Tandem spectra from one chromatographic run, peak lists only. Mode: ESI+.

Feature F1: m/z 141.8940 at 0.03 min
Peak m/z,I
60.9857,0.14
100.9546,0.11
102.0134,1.00
117.0716,0.04
120.0270,0.03
123.9700,0.09
127.0474,0.03

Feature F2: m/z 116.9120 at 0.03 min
Peak m/z,I
60.9860,0.19
78.9975,0.06
90.0380,0.06
102.0140,1.00

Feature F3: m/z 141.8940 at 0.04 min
Peak m/z,I
82.9387,0.07
100.9557,0.30
101.9604,0.08
102.0147,1.00
102.9940,0.06
103.9488,0.06
103.9593,0.31
108.9612,0.05
120.0214,0.07

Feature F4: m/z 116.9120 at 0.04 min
Peak m/z,I
59.0745,0.17
60.9884,0.21
102.0134,1.00

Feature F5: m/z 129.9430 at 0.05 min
Peak m/z,I
74.0090,0.26
79.0068,0.35
105.0679,0.21
113.9621,0.32
113.9706,1.00

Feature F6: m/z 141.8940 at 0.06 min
Peak m/z,I
60.9872,0.11
69.0667,0.04
83.9336,0.05
91.0559,0.11
100.9525,0.03
101.9483,0.26
102.0123,1.00
102.0614,0.03
102.9523,0.05
104.0165,0.03
109.9682,0.03
113.0288,0.08
120.0223,0.03
123.9599,0.05

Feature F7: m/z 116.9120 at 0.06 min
Peak m/z,I
58.0654,0.08
59.0754,0.25
60.9825,0.04
60.9895,0.08
61.0115,0.04
62.0119,0.04
90.0363,0.07
102.0151,1.00

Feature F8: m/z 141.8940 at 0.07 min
Peak m/z,I
60.9869,0.14
98.9601,0.02
99.9608,0.02
100.0236,0.03
100.9536,0.05
100.9635,0.03
101.9603,0.07
102.0135,1.00
103.9526,0.05
113.0318,0.06
118.9685,0.04
119.9632,0.02
120.0195,0.04
120.0300,0.02
130.0701,0.03

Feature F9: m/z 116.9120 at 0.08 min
Peak m/z,I
60.9842,0.05
91.0432,0.07
102.0119,1.00
104.0597,0.05

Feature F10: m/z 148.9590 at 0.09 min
Peak m/z,I
60.9353,0.02
60.9858,0.02
77.0402,0.02
78.9925,0.06
86.0187,0.22
88.9807,0.43
93.0314,0.03
93.0423,0.03
102.0136,0.12
105.0274,0.06
105.0365,0.03
111.9666,0.03
121.0298,0.19
123.0525,0.03
123.1041,0.04
130.0069,1.00
131.0148,0.06

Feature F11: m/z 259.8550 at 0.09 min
Peak m/z,I
100.0242,0.07
133.0033,1.00
136.9995,0.04
160.9857,0.09
168.9274,0.04
174.9675,0.05
176.9259,0.05
177.9713,0.05
187.0434,0.04
204.9521,0.09
216.1118,0.06
217.9605,0.10
217.9884,0.04
220.9165,0.05
221.0065,0.04
225.8741,0.04
226.9457,0.04
245.0981,0.04

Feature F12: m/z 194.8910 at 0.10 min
Peak m/z,I
72.9872,0.14
106.9916,0.31
113.9668,0.19
116.9686,0.15
116.9768,0.62
136.9818,0.24
138.0595,0.16
138.0690,0.17
138.9939,0.16
140.9453,0.11
149.0015,0.15
150.1039,0.25
154.9743,0.39
156.9708,0.19
158.0020,1.00
176.9483,0.38
177.0163,0.15
178.0139,0.14

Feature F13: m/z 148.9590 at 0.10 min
Peak m/z,I
65.0420,0.03
78.9973,0.62
86.0175,0.25
88.9795,0.30
94.0367,0.04
102.0132,0.17
102.0890,0.03
105.0336,0.02
121.0163,0.02
121.0287,0.16
121.1012,0.02
122.0308,0.02
122.0647,0.02
130.0074,1.00
131.0206,0.06

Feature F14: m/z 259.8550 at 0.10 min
Peak m/z,I
109.0975,0.08
133.0017,1.00
134.0097,0.11
134.9968,0.19
157.0495,0.09
160.9610,0.08
161.1272,0.14
188.9081,0.09
192.0017,0.12
194.9411,0.17
201.0401,0.11
201.9738,0.09
203.9175,0.25
204.9556,0.15
217.1265,0.08
225.0767,0.10
242.1226,0.12
243.0773,0.10

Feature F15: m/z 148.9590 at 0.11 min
Peak m/z,I
60.9872,0.05
78.9975,0.28
79.0190,0.03
86.0201,0.16
88.9801,0.22
89.9382,0.07
102.0176,0.07
107.0310,0.03
112.9533,0.02
121.0285,0.20
130.0067,1.00
131.0896,0.02
132.0136,0.04
133.0039,0.09

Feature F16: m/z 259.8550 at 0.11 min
Peak m/z,I
104.9722,0.07
117.9434,0.08
131.0292,0.16
133.0014,1.00
134.0066,0.09
134.9979,0.12
141.0091,0.07
172.0474,0.17
194.9355,0.08
204.9203,0.08
204.9472,0.11
217.9576,0.08
218.0183,0.12
221.0980,0.09
221.9205,0.10
225.0701,0.10
243.0739,0.24
245.9041,0.07

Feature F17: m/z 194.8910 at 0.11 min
Peak m/z,I
72.9836,0.21
106.9880,0.17
106.9962,0.29
109.9838,0.11
111.9764,0.16
113.9650,0.16
114.0183,0.11
116.9788,1.00
117.0735,0.21
137.0112,0.18
138.9631,0.22
154.0167,0.25
155.0270,0.17
157.0231,0.24
157.9980,0.32
158.0099,0.41
176.9564,0.54
179.9914,0.14

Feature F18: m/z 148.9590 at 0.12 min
Peak m/z,I
60.9894,0.03
77.0395,0.03
78.9952,0.23
86.0210,0.16
88.9809,0.26
93.0343,0.04
102.0140,0.19
106.9961,0.04
118.0285,0.03
121.0275,0.36
122.0273,0.02
130.0069,1.00
131.0061,0.03
131.9281,0.05
133.0209,0.05
142.9692,0.03

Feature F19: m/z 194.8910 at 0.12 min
Peak m/z,I
72.9360,0.50
72.9864,0.14
106.9916,0.25
111.9826,0.19
112.9480,0.10
113.9606,0.43
116.9761,1.00
132.9639,0.12
141.9628,0.12
154.9962,0.09
157.0043,0.35
158.0004,0.87
160.0058,0.16
176.1031,0.09
176.9525,0.13
177.9639,0.23
178.0651,0.17
178.9585,0.10

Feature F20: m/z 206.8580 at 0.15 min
Peak m/z,I
116.9779,0.15
125.0764,0.19
138.9588,0.33
138.9692,0.48
138.9830,0.12
146.9689,0.11
147.0058,0.37
163.0737,0.10
164.0769,0.14
164.9749,0.43
165.0340,0.16
166.9581,1.00
167.0220,0.10
189.0277,0.23
190.9922,0.53
191.0639,0.11
192.9738,0.56
192.9884,0.15

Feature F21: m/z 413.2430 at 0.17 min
Peak m/z,I
99.9270,0.53
226.8351,0.40
237.7917,0.57
267.0421,0.38
274.6929,0.43
312.3524,0.29
334.1319,0.32
345.2158,0.29
350.9541,0.31
353.2319,0.32
355.2386,0.67
396.0583,0.39
396.2355,0.36
396.2689,0.79
397.2555,0.42
397.2745,1.00
406.8649,0.31
413.2449,0.71

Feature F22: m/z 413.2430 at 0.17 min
Peak m/z,I
142.1111,0.23
201.0292,0.24
246.9019,0.38
249.9750,0.29
281.7998,0.25
325.1406,0.28
334.8354,0.34
338.3136,0.26
344.8853,0.29
345.2304,0.34
351.0655,0.30
356.2510,0.40
371.2338,0.20
372.8539,0.27
381.2302,0.20
395.0621,0.48
396.2489,0.30
396.2732,1.00

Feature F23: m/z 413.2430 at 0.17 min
Peak m/z,I
194.0315,0.21
241.8938,0.26
259.1150,0.16
272.8901,0.27
277.9144,0.15
290.8254,0.15
290.8797,0.15
294.0458,0.17
299.3492,0.15
332.0100,0.17
339.7935,0.23
353.8428,0.43
355.2462,1.00
368.2233,0.61
368.2452,0.27
370.2318,0.21
371.8092,0.35
396.2652,0.59

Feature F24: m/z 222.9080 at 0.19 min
Peak m/z,I
69.0806,0.25
93.0685,0.36
97.9685,0.52
105.0338,0.21
121.0636,0.18
123.1424,0.24
124.8963,0.21
133.9211,0.40
141.9564,0.24
142.9071,1.00
165.0538,0.27
174.9306,0.21
178.1247,0.34
181.0382,0.44
183.9314,0.38
204.9509,0.43
206.0029,0.47
207.0311,0.29

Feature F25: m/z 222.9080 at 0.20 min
Peak m/z,I
93.0709,0.34
97.9695,1.00
119.0413,0.27
131.9724,0.14
133.9216,0.18
137.9611,0.43
138.9807,0.20
141.9567,0.45
142.9086,0.69
160.9599,0.32
165.0439,0.19
165.0562,0.19
165.9167,0.12
183.9223,0.19
183.9328,0.55
204.9468,0.24
206.0040,0.25
207.0263,0.38

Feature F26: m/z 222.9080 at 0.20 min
Peak m/z,I
97.9682,0.63
119.0524,0.13
124.8971,0.15
133.9201,0.12
137.9650,0.25
138.9693,0.12
141.9599,0.19
142.9074,0.24
150.1252,0.12
160.9621,0.16
161.9236,0.12
165.9191,0.28
178.1183,0.23
178.9699,0.14
183.9335,1.00
184.9310,0.16
196.0520,0.16
206.0059,0.18

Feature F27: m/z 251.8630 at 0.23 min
Peak m/z,I
109.1010,0.14
115.9584,0.13
120.0871,0.18
123.9928,0.16
133.9222,0.14
142.9062,0.16
160.9689,0.53
161.9129,0.30
169.9079,0.16
173.0211,0.26
173.9162,0.23
187.9489,0.16
196.0602,0.12
204.9484,1.00
205.0216,0.18
220.0497,0.13
222.9633,0.17
234.0008,0.16

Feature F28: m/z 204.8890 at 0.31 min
Peak m/z,I
104.9575,0.20
118.9713,0.15
136.9105,0.13
138.9633,0.43
141.9539,0.12
141.9971,0.13
146.9663,0.26
147.0112,0.19
149.0057,0.22
156.9784,0.23
158.0046,0.22
164.0019,0.14
164.9767,0.26
166.9578,1.00
168.9452,0.39
185.0888,0.35
187.0085,0.14
188.1100,0.12

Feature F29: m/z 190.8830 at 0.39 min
Peak m/z,I
72.9391,0.79
98.0975,0.44
107.9495,0.31
109.9519,1.00
110.9463,0.47
113.9436,0.36
130.9983,0.40
131.9332,0.49
133.0082,0.46
133.0225,0.38
135.1128,0.21
145.0737,0.38
146.9694,0.36
149.0199,0.70
154.9700,0.54
160.0481,0.27
174.1464,0.24
176.9614,0.30

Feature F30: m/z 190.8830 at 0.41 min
Peak m/z,I
90.9031,0.07
109.9497,0.10
128.0433,0.07
130.0396,0.16
131.9264,0.07
133.9562,0.15
145.0247,0.08
148.0914,0.07
150.9741,0.11
151.0269,0.07
151.9329,0.08
154.0112,0.15
156.0185,0.09
173.0465,0.06
174.0343,1.00
174.1249,0.09
174.1515,0.11
175.0421,0.11

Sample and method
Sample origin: Lecanicillium psalliotae
MS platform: Xevo TQ MS
Study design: Pure cultures of the hyperparasitic fungus Lecanicillium psalliotae were grown on different solid substrates (oats, brown rice, white rice, coffee) to compare their metabolite profiles. Runs include blanks and a pooled QC.
Medium: oats
Strain: H35
Title: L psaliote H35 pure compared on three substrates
